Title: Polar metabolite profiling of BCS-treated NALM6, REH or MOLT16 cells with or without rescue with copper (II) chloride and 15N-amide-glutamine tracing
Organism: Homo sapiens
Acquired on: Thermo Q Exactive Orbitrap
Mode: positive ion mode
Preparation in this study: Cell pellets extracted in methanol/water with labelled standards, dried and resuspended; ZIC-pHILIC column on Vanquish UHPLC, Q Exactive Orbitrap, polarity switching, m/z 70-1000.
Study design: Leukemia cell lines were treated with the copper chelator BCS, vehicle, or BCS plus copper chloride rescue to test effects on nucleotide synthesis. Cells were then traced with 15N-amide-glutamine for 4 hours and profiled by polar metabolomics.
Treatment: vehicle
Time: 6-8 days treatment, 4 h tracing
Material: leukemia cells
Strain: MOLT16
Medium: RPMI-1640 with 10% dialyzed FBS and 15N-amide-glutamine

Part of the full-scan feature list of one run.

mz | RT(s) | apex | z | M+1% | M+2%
316.063 | 569 | 9.2e5 | - | - | -
290.097 | 569 | 8.3e5 | - | - | -
172.061 | 569 | 5.8e5 | - | - | -
345.041 | 569 | 5.5e5 | - | - | -
213.048 | 569 | 5.1e5 | - | - | -
340.086 | 569 | 5.0e5 | - | - | -
301.052 | 569 | 4.5e5 | - | - | -
552.077 | 569 | 4.0e5 | - | - | -
346.062 | 569 | 3.9e5 | - | - | -
466.099 | 569 | 3.6e5 | - | - | -
415.083 | 569 | 3.1e5 | - | - | -
127.039 | 569 | 2.8e5 | - | - | -
415.097 | 569 | 2.8e5 | - | - | -
693.131 | 569 | 2.8e5 | - | - | -
322.095 | 569 | 2.4e5 | - | - | -
315.081 | 569 | 2.3e5 | - | - | -
408.093 | 569 | 2.2e5 | - | - | -
298.038 | 569 | 2.2e5 | - | - | -
298.052 | 569 | 2.2e5 | - | - | -
323.079 | 569 | 2.2e5 | - | - | -
187.024 | 569 | 2.1e5 | - | - | -
334.074 | 569 | 1.7e5 | - | - | -
153.066 | 569 | 1.6e5 | - | - | -
380.166 | 569 | 1.4e5 | - | - | -
155.043 | 571 | 5.9e5 | - | - | -
361.085 | 571 | 3.6e5 | - | - | -
139.050 | 571 | 2.3e5 | - | - | -
107.066 | 571 | 2.3e5 | - | - | -
200.184 | 571 | 1.5e5 | - | - | -
355.067 | 572 | 8.3e5 | - | - | -
369.052 | 572 | 7.3e5 | - | - | -
507.114 | 572 | 6.9e5 | - | - | -
252.107 | 572 | 6.5e5 | - | - | -
85.028 | 572 | 6.3e5 | - | - | -
281.061 | 572 | 6.1e5 | - | - | -
289.102 | 572 | 2.5e5 | - | - | -
522.095 | 572 | 2.3e5 | - | - | -
219.097 | 572 | 1.8e5 | - | - | -
130.089 | 572 | 1.5e5 | - | - | -
267.097 | 572 | 1.3e5 | - | - | -
130.046 | 574 | 1.0e6 | - | - | -
338.118 | 574 | 9.2e5 | 1 | 23 | -
232.093 | 574 | 5.4e5 | - | - | -
430.090 | 574 | 2.2e5 | - | - | -
100.112 | 575 | 6.5e5 | - | - | -
98.984 | 575 | 4.3e5 | - | - | -
368.089 | 575 | 3.7e5 | - | - | -
89.055 | 575 | 3.4e5 | - | - | -
110.071 | 575 | 3.1e5 | - | - | -
153.071 | 575 | 2.5e5 | - | - | -
332.077 | 575 | 2.4e5 | - | - | -
192.025 | 575 | 2.3e5 | - | - | -
566.103 | 575 | 2.2e5 | - | - | -
163.133 | 575 | 2.1e5 | - | - | -
150.027 | 575 | 1.6e5 | - | - | -
164.091 | 575 | 1.5e5 | - | - | -
75.031 | 575 | 1.4e5 | - | - | -
222.029 | 577 | 4.7e5 | - | - | -
295.112 | 577 | 3.9e5 | - | - | -
317.081 | 577 | 3.8e5 | - | - | -
148.049 | 577 | 3.6e5 | - | - | -
389.119 | 577 | 3.0e5 | - | - | -
384.113 | 577 | 2.5e5 | - | - | -
250.105 | 577 | 2.1e5 | - | - | -
130.059 | 577 | 1.9e5 | - | - | -
240.108 | 577 | 1.5e5 | - | - | -
228.232 | 577 | 1.3e5 | - | - | -
190.108 | 577 | 1.2e5 | - | - | -
238.045 | 578 | 5.8e5 | - | - | -
126.055 | 578 | 4.3e5 | - | - | -
148.051 | 578 | 3.5e5 | - | - | -
156.042 | 578 | 3.0e5 | - | - | -
86.096 | 578 | 2.5e5 | - | - | -
195.123 | 578 | 2.5e5 | - | - | -
148.045 | 578 | 2.4e5 | - | - | -
538.135 | 578 | 2.3e5 | - | - | -
509.161 | 578 | 1.8e5 | - | - | -
199.145 | 578 | 1.6e5 | - | - | -
166.026 | 578 | 1.5e5 | - | - | -
370.144 | 578 | 1.3e5 | - | - | -
103.063 | 578 | 1.2e5 | - | - | -
82.014 | 578 | 1.1e5 | - | - | -
110.057 | 579 | 1.0e6 | - | - | -
185.071 | 579 | 8.1e5 | - | - | -
198.052 | 579 | 4.8e5 | - | - | -
421.108 | 579 | 3.3e5 | - | - | -
298.095 | 579 | 2.6e5 | - | - | -
145.069 | 579 | 2.1e5 | - | - | -
79.043 | 579 | 1.8e5 | - | - | -
353.107 | 579 | 1.4e5 | - | - | -
96.044 | 581 | 5.4e5 | - | - | -
237.108 | 581 | 5.2e5 | - | - | -
604.061 | 581 | 2.1e5 | - | - | -
263.048 | 581 | 2.0e5 | - | - | -
170.118 | 581 | 1.6e5 | - | - | -
71.073 | 581 | 1.4e5 | - | - | -
305.086 | 581 | 1.1e5 | - | - | -
130.046 | 582 | 5.3e5 | - | - | -
516.152 | 582 | 2.9e5 | - | - | -
446.068 | 582 | 2.9e5 | - | - | -
184.046 | 582 | 2.0e5 | - | - | -
247.139 | 582 | 1.8e5 | - | - | -
88.022 | 582 | 1.8e5 | - | - | -
721.503 | 582 | 1.7e5 | - | - | -
90.091 | 582 | 1.7e5 | - | - | -
229.199 | 584 | 1.4e5 | - | - | -
274.055 | 584 | 1.2e5 | - | - | -
181.090 | 585 | 5.4e5 | - | - | -
285.068 | 585 | 3.4e5 | - | - | -
340.026 | 585 | 2.9e5 | - | - | -
364.104 | 585 | 2.1e5 | - | - | -
115.039 | 585 | 1.5e5 | - | - | -
198.186 | 585 | 1.4e5 | - | - | -
81.045 | 585 | 1.4e5 | - | - | -
131.050 | 585 | 1.0e5 | - | - | -
345.104 | 587 | 4.2e5 | - | - | -
368.080 | 587 | 3.8e5 | - | - | -
264.047 | 587 | 2.3e5 | - | - | -
151.097 | 587 | 1.5e5 | - | - | -
172.141 | 587 | 9.8e4 | - | - | -
129.102 | 587 | 9.0e4 | - | - | -
378.082 | 587 | 8.8e4 | - | - | -
136.061 | 588 | 7.3e5 | - | - | -
146.165 | 588 | 5.6e5 | - | - | -
710.113 | 588 | 3.8e5 | - | - | -
92.046 | 588 | 3.0e5 | - | - | -
158.165 | 588 | 2.2e5 | - | - | -
227.066 | 588 | 2.0e5 | - | - | -
298.038 | 588 | 1.6e5 | - | - | -
407.080 | 588 | 1.6e5 | - | - | -
121.045 | 588 | 1.3e5 | - | - | -
140.034 | 588 | 1.3e5 | - | - | -
150.128 | 588 | 1.2e5 | - | - | -
127.050 | 588 | 1.1e5 | - | - | -
176.103 | 588 | 1.1e5 | - | - | -
363.186 | 588 | 1.0e5 | - | - | -
156.074 | 588 | 8.7e4 | - | - | -
74.024 | 590 | 6.9e5 | - | - | -
691.134 | 590 | 3.1e5 | - | - | -
157.061 | 590 | 2.3e5 | - | - | -
337.093 | 590 | 1.5e5 | - | - | -
837.140 | 590 | 1.2e5 | - | - | -
245.194 | 590 | 1.1e5 | - | - | -
348.091 | 590 | 9.5e4 | - | - | -
279.058 | 590 | 8.3e4 | - | - | -
115.123 | 590 | 7.9e4 | - | - | -
570.128 | 591 | 4.7e5 | 1 | 22 | -
543.027 | 591 | 3.8e5 | 1 | 24 | -
129.139 | 591 | 1.6e5 | - | - | -
475.094 | 591 | 1.5e5 | - | - | -
335.090 | 591 | 1.2e5 | - | - | -
323.079 | 591 | 1.2e5 | - | - | -
549.035 | 591 | 1.1e5 | - | - | -
304.101 | 591 | 9.2e4 | - | - | -
323.059 | 591 | 9.1e4 | - | - | -
184.181 | 591 | 8.9e4 | - | - | -
530.056 | 593 | 4.5e5 | - | - | -
214.032 | 593 | 1.8e5 | - | - | -
325.086 | 593 | 1.7e5 | - | - | -
135.042 | 593 | 1.3e5 | - | - | -
156.066 | 593 | 1.2e5 | - | - | -
200.184 | 593 | 1.1e5 | - | - | -
237.164 | 593 | 1.1e5 | - | - | -
145.061 | 593 | 9.7e4 | - | - | -
311.050 | 593 | 9.1e4 | - | - | -
454.118 | 594 | 6.5e5 | - | - | -
584.144 | 594 | 4.3e5 | - | - | -
616.168 | 594 | 1.7e5 | - | - | -
560.077 | 594 | 1.5e5 | - | - | -
336.139 | 594 | 1.5e5 | - | - | -
219.097 | 594 | 1.3e5 | - | - | -
941.147 | 594 | 1.2e5 | - | - | -
325.102 | 594 | 1.2e5 | - | - | -
177.033 | 594 | 1.1e5 | - | - | -
288.195 | 594 | 1.0e5 | - | - | -
390.102 | 594 | 1.0e5 | - | - | -
142.123 | 594 | 9.1e4 | - | - | -
216.050 | 594 | 8.3e4 | - | - | -
475.048 | 595 | 2.5e5 | - | - | -
309.078 | 595 | 2.4e5 | - | - | -
399.249 | 595 | 2.4e5 | - | - | -
376.025 | 595 | 1.8e5 | - | - | -
981.139 | 595 | 1.7e5 | - | - | -
328.123 | 595 | 1.7e5 | - | - | -
716.153 | 595 | 1.5e5 | - | - | -
126.266 | 595 | 9.9e4 | - | - | -
437.091 | 597 | 7.0e5 | - | - | -
166.061 | 597 | 5.7e5 | - | - | -
196.061 | 597 | 4.4e5 | - | - | -
214.071 | 597 | 3.7e5 | - | - | -
279.081 | 597 | 3.1e5 | - | - | -
195.003 | 597 | 3.0e5 | - | - | -
140.011 | 597 | 1.7e5 | - | - | -
272.999 | 597 | 1.3e5 | - | - | -
271.103 | 597 | 1.2e5 | - | - | -
198.186 | 597 | 1.1e5 | - | - | -
216.087 | 597 | 1.1e5 | - | - | -
114.055 | 597 | 9.4e4 | - | - | -
350.087 | 598 | 4.1e5 | 1 | 19 | -
310.112 | 598 | 3.1e5 | - | - | -
